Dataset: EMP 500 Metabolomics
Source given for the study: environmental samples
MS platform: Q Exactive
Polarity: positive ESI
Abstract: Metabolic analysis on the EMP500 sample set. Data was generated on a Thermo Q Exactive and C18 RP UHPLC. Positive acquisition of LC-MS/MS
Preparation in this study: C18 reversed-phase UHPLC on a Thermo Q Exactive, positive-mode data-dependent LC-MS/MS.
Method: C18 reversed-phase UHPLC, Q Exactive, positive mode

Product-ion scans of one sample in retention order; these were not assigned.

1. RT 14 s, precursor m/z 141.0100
56.965 1
58.954 33
59.955 2
74.097 3
76.964 2
80.948 45
82.014 5
82.945 47
84.960 4
94.974 1
99.980 9
100.024 40
101.025 3
102.970 1
113.964 2
117.990 100
118.035 15
118.991 8
123.040 1
136.001 84
137.002 7
141.006 2

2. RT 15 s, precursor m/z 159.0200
58.954 11
64.016 8
76.928 8
80.948 9
82.945 3
83.079 2
84.960 21
90.977 37
99.980 11
102.970 2
117.991 100
118.991 8
136.001 95
137.002 4
141.007 2
159.017 4

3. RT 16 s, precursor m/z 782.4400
80.948 100
82.945 31
138.906 10
140.903 7
196.865 23
198.862 27
200.859 6
254.824 23
256.821 36
258.817 14
312.782 3
314.779 7
316.775 4
370.741 1
372.739 5
374.735 4
428.700 1
430.697 5
432.694 7
434.692 2
490.653 2
548.612 1

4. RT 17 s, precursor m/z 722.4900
80.948 100
82.945 28
138.907 14
140.904 6
196.865 28
198.862 22
200.859 3
254.824 35
256.821 39
258.817 8
308.763 3
310.759 6
312.752 3
312.784 2
314.781 4
368.719 2
370.742 3
372.739 9
374.734 4
428.667 2
430.698 3
432.695 2

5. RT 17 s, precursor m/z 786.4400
80.948 100
82.945 52
96.922 5
138.906 7
140.904 9
142.901 2
196.865 14
198.862 28
200.859 16
254.824 11
256.821 29
258.817 27
260.814 7
314.778 4
316.776 7
318.775 2
372.739 3
374.735 5
376.733 4
432.694 6
434.691 5
436.688 2

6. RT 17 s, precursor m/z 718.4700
80.948 100
82.945 27
138.907 7
196.865 11
198.863 2
248.807 3
250.804 6
252.801 3
254.824 18
256.821 2
306.765 10
308.762 31
310.759 20
312.753 3
364.725 3
366.722 12
368.719 14
370.715 3
384.732 3
386.730 3
424.681 5
426.678 8

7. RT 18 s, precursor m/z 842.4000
80.948 100
82.945 35
96.922 7
138.906 6
140.904 7
196.865 14
198.862 22
200.859 7
254.824 15
256.821 30
258.817 16
306.765 6
308.762 10
310.758 4
314.781 6
316.793 3
366.722 3
374.738 5
376.747 4
424.680 3
432.693 5
434.694 3

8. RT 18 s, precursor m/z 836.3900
80.948 100
82.945 31
96.922 4
138.906 6
140.904 3
196.865 10
198.862 6
250.804 1
254.824 13
256.821 7
306.765 3
308.762 9
310.759 7
312.755 1
366.720 4
368.720 4
370.716 2
424.681 2
426.678 2
430.698 2

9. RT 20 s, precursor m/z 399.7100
80.948 100
82.945 23
164.921 25
222.880 7
224.876 3
226.891 1
284.850 3
308.762 4
310.759 3
366.722 1

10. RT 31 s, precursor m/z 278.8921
57.070 4
60.064 3
80.948 100
82.945 4
84.960 19
85.930 3
90.976 8
128.019 4
149.023 28
163.029 5
164.920 7
168.862 5
204.044 4
207.054 5
214.868 13
232.879 32
233.069 5
237.908 16
250.888 16
255.874 9
256.832 4

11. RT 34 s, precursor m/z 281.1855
80.948 5
82.945 6
84.960 3
152.076 1
164.921 22
166.122 2
222.879 6
222.900 1
234.875 2
240.909 2
257.870 1
281.186 100

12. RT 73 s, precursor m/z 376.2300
67.066 6
80.948 41
84.081 9
102.092 6
186.076 14
242.149 8
244.118 13
258.134 33
276.143 39
365.961 7
376.233 100
